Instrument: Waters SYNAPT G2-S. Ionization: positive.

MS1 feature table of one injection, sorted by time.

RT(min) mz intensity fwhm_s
15.51 611.172 6.6e2 4
15.51 255.029 3.8e2 8
15.51 758.199 5.6e2 1
15.51 760.206 4.3e2 2
15.52 178.059 4.1e2 4
15.52 194.974 3.8e2 4
15.52 81.069 3.8e2 5
15.52 236.057 5.1e2 4
15.52 684.195 3.8e2 5
15.52 281.146 3.8e2 11
15.52 337.086 5.6e2 6
15.57 263.100 8.2e2 20
15.57 321.756 5.2e2 4
15.57 338.045 4.9e2 5
15.57 278.714 4.4e2 5
15.57 300.234 6.0e2 5
15.57 343.281 3.9e2 5
15.57 760.197 3.7e2 4
15.58 384.256 4.3e2 1
15.58 444.047 7.5e2 9
15.58 367.229 4.0e2 5
15.59 147.044 4.4e2 3
15.59 262.058 3.8e2 12
15.61 687.185 3.8e2 6
15.62 501.042 9.0e2 7
15.63 324.186 3.8e2 2
15.64 470.339 4.1e2 5
15.64 536.154 5.0e2 6
15.64 132.015 3.9e2 3
15.65 136.011 5.0e2 2
15.65 173.060 3.7e2 2
15.65 446.046 8.2e2 3
15.65 262.055 4.5e2 2
15.65 334.332 3.6e2 2
15.66 337.090 4.7e2 9
15.67 343.277 4.5e2 2
15.67 79.053 4.0e2 2
15.67 71.048 7.6e2 1
15.67 113.004 6.8e2 1
15.68 349.106 6.7e2 5
